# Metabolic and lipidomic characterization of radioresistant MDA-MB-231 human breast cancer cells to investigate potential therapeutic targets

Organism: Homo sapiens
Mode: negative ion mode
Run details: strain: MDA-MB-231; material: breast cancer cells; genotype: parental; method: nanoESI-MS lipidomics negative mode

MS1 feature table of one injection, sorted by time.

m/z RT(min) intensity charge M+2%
886.6 1.27 5.5e3 - -
611.6 1.27 3.3e3 - -
775.6 1.27 3.3e3 - -
581.2 1.27 3.1e3 - -
747.7 1.27 6.6e3 - -
761.5 1.27 5.5e3 - -
588.1 1.27 5.0e3 - -
614.1 1.27 3.7e3 - -
593.1 1.27 3.4e3 - -
606.1 1.27 3.4e3 - -
569.2 1.27 2.8e3 - -
1059.3 1.27 2.4e3 - -
582.6 1.27 6.4e3 - -
612.5 1.27 5.1e3 - -
784.1 1.27 4.3e3 - -
888.6 1.27 4.0e3 - -
589.1 1.27 3.9e3 - -
1042.4 1.27 2.4e3 1 -
621.1 1.27 2.4e3 - -
609.3 1.28 6.3e3 - -
716.6 1.28 2.8e3 - -
749.6 1.28 2.7e3 - -
760.9 1.28 6.0e3 - -
784.5 1.28 4.4e3 - -
819.5 1.28 3.7e3 - -
617.4 1.28 2.7e3 - -
1012.6 1.28 2.6e3 - -
793.4 1.28 2.4e3 - -
785.2 1.28 6.3e3 - -
567.4 1.28 4.1e3 - -
1040.5 1.28 3.7e3 - -
837.7 1.28 2.6e3 - -
596.2 1.28 6.1e3 - -
606.6 1.28 5.0e3 - -
758.3 1.28 4.8e3 - -
552.1 1.28 3.6e3 - -
600.2 1.28 3.3e3 - -
580.5 1.28 3.1e3 - -
804.4 1.28 3.0e3 - -
773.6 1.28 3.0e3 1 -
816.5 1.28 2.9e3 - -
511.3 1.29 5.4e3 - -
805.6 1.29 3.7e3 - -
540.1 1.29 3.5e3 - -
1014.6 1.29 3.0e3 - -
792.6 1.29 2.5e3 - -
539.4 1.29 5.9e3 - -
748.7 1.29 5.7e3 1 -
789.4 1.29 4.4e3 - -
844.5 1.29 2.9e3 - -
842.4 1.29 2.7e3 - -
550.5 1.29 2.6e3 - -
766.5 1.29 2.4e3 - -
759.6 1.29 6.8e3 - -
818.4 1.29 6.2e3 - -
551.3 1.29 4.4e3 - -
557.4 1.29 4.1e3 - -
510.7 1.29 3.9e3 - -
613.8 1.29 2.9e3 - -
618.3 1.29 2.7e3 - -
577.3 1.29 2.7e3 - -
577.7 1.29 3.7e3 - -
630.8 1.29 3.3e3 - -
804.3 1.29 2.6e3 - -
812.5 1.29 2.5e3 - -
1013.6 1.29 2.5e3 - -
862.6 1.29 2.4e3 - -
748.5 1.29 5.6e3 - -
806.5 1.29 3.7e3 - -
810.8 1.29 3.7e3 - -
576.2 1.29 3.6e3 - -
608.2 1.30 6.2e3 - -
557.0 1.30 5.3e3 - -
538.4 1.30 4.9e3 - -
810.5 1.30 4.0e3 - -
552.3 1.30 3.3e3 - -
1064.9 1.30 3.2e3 - -
883.6 1.30 3.2e3 - -
579.7 1.30 2.9e3 - -
647.1 1.30 2.5e3 - -
721.6 1.30 2.4e3 - -
610.8 1.30 5.3e3 - -
592.0 1.30 4.0e3 - -
833.5 1.30 3.5e3 - -
606.2 1.30 3.4e3 - -
640.0 1.30 2.9e3 - -
846.6 1.30 2.7e3 - -
805.1 1.30 2.4e3 - -
863.6 1.30 6.8e3 - -
718.6 1.30 5.3e3 1 -
807.0 1.30 4.5e3 - -
593.6 1.30 3.9e3 - -
762.6 1.30 3.2e3 1 -
593.1 1.30 3.2e3 - -
1041.7 1.30 2.9e3 - -
821.5 1.30 2.7e3 - -
716.6 1.30 2.5e3 - -
873.6 1.30 2.5e3 - -
1065.4 1.30 2.4e3 - -
615.2 1.30 3.2e3 - -
609.8 1.31 5.3e3 - -
510.1 1.31 3.8e3 - -
776.5 1.31 3.6e3 - -
532.6 1.31 2.5e3 - -
789.2 1.31 6.0e3 - -
583.8 1.31 5.6e3 - -
588.4 1.31 4.3e3 - -
612.9 1.31 4.0e3 - -
759.2 1.31 3.8e3 - -
834.3 1.31 3.7e3 - -
761.3 1.31 6.7e3 - -
632.8 1.31 3.9e3 - -
600.0 1.31 2.7e3 - -
805.3 1.31 2.7e3 - -
844.4 1.31 2.6e3 - -
582.3 1.31 5.2e3 - -
819.5 1.31 3.7e3 - -
773.6 1.31 2.5e3 - -
556.3 1.32 3.4e3 - -
831.6 1.32 3.2e3 - -
590.5 1.32 3.2e3 - -
631.4 1.32 2.6e3 - -
622.8 1.32 2.5e3 - -
596.2 1.32 5.3e3 1 -
758.4 1.32 4.5e3 - -
590.1 1.32 3.8e3 - -
746.6 1.32 3.0e3 - -
540.5 1.32 2.7e3 - -
534.2 1.32 5.4e3 - -
616.2 1.32 4.9e3 - -
759.1 1.32 4.7e3 - -
757.8 1.32 4.6e3 - -
888.6 1.32 4.3e3 - -
890.6 1.32 2.4e3 1 -
818.5 1.32 6.0e3 - -
618.1 1.32 3.6e3 - -
632.3 1.32 3.4e3 - -
576.4 1.32 2.9e3 - -
783.6 1.32 2.9e3 - -
865.5 1.32 2.6e3 - -
863.2 1.32 2.5e3 - -
608.5 1.32 6.7e3 - -
595.7 1.32 3.7e3 - -
718.8 1.32 3.1e3 - -
792.6 1.32 3.0e3 - -
639.6 1.32 2.7e3 - -
598.4 1.32 2.7e3 - -
634.1 1.32 2.6e3 - -
764.5 1.32 2.4e3 - -
556.8 1.33 5.3e3 - -
623.5 1.33 2.8e3 - -
830.5 1.33 2.5e3 - -
568.2 1.33 5.9e3 - -
834.6 1.33 4.8e3 - -
861.6 1.33 4.0e3 - -
775.7 1.33 3.8e3 - -
818.9 1.33 2.9e3 - -
791.6 1.33 2.8e3 - -
1039.4 1.33 2.8e3 - -
986.5 1.33 2.5e3 - -
596.4 1.33 4.7e3 - -
809.2 1.33 4.2e3 - -
836.5 1.33 4.0e3 - -
750.4 1.33 3.4e3 - -
804.6 1.33 2.7e3 - -
614.3 1.33 2.6e3 - -
576.7 1.33 2.6e3 - -
1089.9 1.33 2.5e3 - -
595.4 1.33 4.5e3 - -
592.1 1.33 4.3e3 - -
805.6 1.33 4.0e3 - -
750.7 1.33 3.9e3 - -
774.5 1.33 3.3e3 - -
659.4 1.33 2.4e3 - -
538.2 1.33 6.4e3 - -
610.8 1.33 6.1e3 - -
588.7 1.33 4.0e3 - -
1067.9 1.33 3.4e3 - -
1012.7 1.33 2.8e3 - -
883.6 1.33 2.7e3 - -
630.1 1.33 2.5e3 - -
831.1 1.33 2.4e3 - -
578.1 1.34 5.7e3 - -
790.5 1.34 5.6e3 - -
1064.7 1.34 3.9e3 - -
600.0 1.34 3.5e3 - -
833.5 1.34 3.3e3 - -
577.3 1.34 3.0e3 - -
610.9 1.34 6.8e3 - -
761.0 1.34 5.6e3 1 -
609.4 1.34 5.0e3 - -
613.2 1.34 3.5e3 - -
820.6 1.34 3.2e3 1 -
837.6 1.34 2.8e3 - -
1062.3 1.34 2.7e3 - -
558.2 1.34 4.8e3 - -
758.8 1.34 3.6e3 - -
581.2 1.34 3.4e3 - -
581.8 1.34 3.2e3 - -
732.2 1.34 2.7e3 - -
1087.3 1.34 2.4e3 - -
761.4 1.34 6.4e3 - -
819.5 1.34 3.8e3 - -
864.6 1.34 3.4e3 - -
640.1 1.34 3.4e3 - -
719.6 1.34 2.9e3 - -
1038.8 1.34 2.8e3 - -
569.2 1.34 2.8e3 1 -
836.4 1.35 3.6e3 - -
1038.7 1.35 3.5e3 - -
722.6 1.35 3.3e3 - -
883.8 1.35 3.1e3 1 -
601.0 1.35 2.6e3 - -
1068.5 1.35 2.6e3 - -
619.0 1.35 2.4e3 - -
808.1 1.35 6.0e3 - -
863.6 1.35 5.9e3 1 -
595.1 1.35 5.4e3 - -
611.4 1.35 5.0e3 - -
534.0 1.35 3.9e3 - -
556.7 1.35 3.8e3 - -
632.8 1.35 3.3e3 - -
889.7 1.35 3.2e3 - -
1041.5 1.35 2.9e3 - -
1043.0 1.35 2.6e3 - -
1040.1 1.35 2.6e3 - -
911.6 1.35 2.5e3 - -
1011.9 1.35 2.4e3 1 -
886.6 1.35 6.7e3 - -
844.5 1.35 3.6e3 - -
512.1 1.35 3.4e3 - -
606.9 1.35 5.3e3 - -
818.5 1.35 5.1e3 - -
816.5 1.35 3.2e3 1 -
606.1 1.35 2.7e3 - -
506.8 1.35 2.4e3 - -
550.1 1.35 3.8e3 - -
552.1 1.35 3.1e3 - -
648.9 1.35 2.6e3 - -
610.8 1.36 5.4e3 - -
560.0 1.36 4.9e3 - -
511.2 1.36 6.4e3 - -
613.1 1.36 4.5e3 - -
721.6 1.36 2.8e3 - -
580.8 1.36 2.5e3 - -
588.4 1.36 4.6e3 - -
508.3 1.36 3.2e3 - -
618.3 1.36 3.1e3 - -
615.5 1.36 3.0e3 - -
1014.2 1.36 2.4e3 - -
609.8 1.36 5.6e3 - -
533.2 1.36 3.1e3 - -
581.7 1.36 3.0e3 - -
592.7 1.36 2.7e3 - -
634.1 1.36 2.5e3 - -
759.0 1.36 3.4e3 - -
552.3 1.36 2.9e3 - -
597.5 1.37 2.5e3 - -
582.9 1.37 6.6e3 - -
534.5 1.37 6.1e3 - -
540.2 1.37 3.9e3 - -
747.9 1.37 3.8e3 - -
632.0 1.37 2.9e3 - -
508.5 1.37 3.8e3 - -
557.9 1.38 4.2e3 - -
559.6 1.38 3.9e3 - -
749.6 1.38 2.9e3 - -
538.8 1.38 5.6e3 1 -
539.1 1.38 6.6e3 1 -
566.7 1.38 4.6e3 - -
789.5 1.38 4.6e3 - -
630.6 1.38 3.1e3 - -
581.2 1.38 3.0e3 - -
538.1 1.38 6.2e3 - -
560.3 1.38 5.1e3 - -
612.4 1.38 5.1e3 - -
757.8 1.38 4.6e3 - -
551.3 1.38 3.2e3 - -
862.5 1.39 2.4e3 - -
511.1 1.39 5.6e3 - -
560.5 1.39 4.6e3 - -
747.6 1.39 6.4e3 - -
889.6 1.39 3.8e3 1 -
596.6 1.39 3.6e3 - -
566.3 1.39 6.6e3 - -
888.6 1.39 3.6e3 - -
773.7 1.39 2.9e3 1 -
831.6 1.39 2.9e3 - -
791.3 1.39 2.7e3 - -
579.0 1.39 2.6e3 - -
846.4 1.39 2.4e3 - -
610.1 1.39 5.7e3 - -
835.5 1.39 5.3e3 - -
758.8 1.39 4.0e3 - -
592.1 1.39 3.9e3 - -
861.6 1.39 3.8e3 1 -
580.2 1.39 3.5e3 - -
1012.5 1.39 2.8e3 1 -
776.4 1.39 2.5e3 - -
861.6 1.40 4.9e3 1 -
836.5 1.40 4.8e3 - -
591.1 1.40 3.5e3 - -
540.0 1.40 3.4e3 - -
774.5 1.40 3.3e3 - -
810.7 1.40 3.3e3 - -
1065.1 1.40 3.0e3 - -
1014.8 1.40 2.7e3 - -
1040.9 1.40 2.7e3 - -
616.1 1.40 5.6e3 1 -
718.5 1.40 5.3e3 - -
596.2 1.40 5.2e3 - -
583.6 1.40 4.3e3 - -
510.2 1.40 3.9e3 - -
590.2 1.40 3.8e3 - -
836.2 1.40 3.7e3 - -
576.2 1.40 3.5e3 - -
615.2 1.40 3.3e3 - -
1067.4 1.40 3.3e3 - -
630.8 1.40 3.0e3 - -
579.9 1.40 2.7e3 - -
1062.6 1.40 2.7e3 - -
790.4 1.40 5.1e3 - -
582.1 1.40 4.3e3 - -
806.2 1.40 3.7e3 - -
597.4 1.40 3.4e3 - -
549.2 1.40 3.0e3 - -
812.3 1.40 2.9e3 - -
1040.3 1.40 2.8e3 - -
808.5 1.40 5.6e3 - -
511.1 1.40 5.1e3 - -
844.5 1.40 2.9e3 - -
633.2 1.40 2.7e3 - -
631.1 1.40 2.7e3 - -
568.1 1.41 5.4e3 - -
567.2 1.41 4.6e3 - -
591.4 1.41 2.8e3 - -
1064.7 1.41 2.5e3 - -
812.3 1.41 2.5e3 - -
761.5 1.41 6.0e3 - -
818.4 1.41 6.0e3 - -
538.1 1.41 5.9e3 - -
567.1 1.41 4.8e3 - -
580.7 1.41 3.8e3 - -
549.3 1.41 3.5e3 - -
616.9 1.41 3.4e3 - -
550.3 1.41 3.9e3 - -
889.8 1.41 2.7e3 - -
888.2 1.41 2.4e3 - -
807.3 1.41 5.4e3 - -
593.5 1.41 3.8e3 - -
540.0 1.41 3.6e3 - -
595.9 1.41 3.6e3 - -
576.2 1.41 3.0e3 - -
582.2 1.41 5.0e3 - -
552.1 1.41 3.6e3 - -
632.6 1.41 3.3e3 - -
831.7 1.41 3.2e3 - -
846.6 1.41 3.2e3 - -
642.3 1.41 2.9e3 - -
635.0 1.41 2.8e3 - -
1062.6 1.41 2.6e3 - -
748.6 1.42 5.6e3 - -
618.1 1.42 3.4e3 - -
512.2 1.42 3.1e3 - -
1038.4 1.42 2.9e3 - -
883.6 1.42 3.0e3 - -
844.2 1.42 2.6e3 - -
1037.2 1.42 2.6e3 - -
732.3 1.42 2.4e3 - -
594.8 1.42 4.6e3 - -
508.6 1.42 3.9e3 - -
1067.4 1.42 3.4e3 - -
575.8 1.42 2.7e3 - -
590.1 1.42 4.1e3 - -
1040.6 1.42 3.9e3 - -
816.4 1.42 3.3e3 - -
581.4 1.42 3.1e3 - -
634.2 1.42 2.6e3 - -
595.2 1.42 5.3e3 - -
761.7 1.42 4.7e3 - -
612.9 1.42 4.4e3 - -
775.6 1.42 3.6e3 - -
837.5 1.42 3.0e3 - -
759.2 1.43 4.9e3 - -
593.3 1.43 3.4e3 - -
577.1 1.43 2.8e3 - -
1089.3 1.43 2.4e3 - -
861.5 1.43 4.0e3 - -
533.0 1.43 3.9e3 - -
783.8 1.43 3.8e3 - -
617.1 1.43 3.3e3 - -
776.6 1.43 3.3e3 - -
804.5 1.43 3.2e3 - -
615.2 1.43 3.0e3 - -
512.1 1.43 2.8e3 - -
721.5 1.43 2.7e3 - -
842.4 1.43 2.4e3 - -
718.6 1.43 5.3e3 - -
579.2 1.43 3.9e3 - -
615.0 1.43 3.3e3 - -
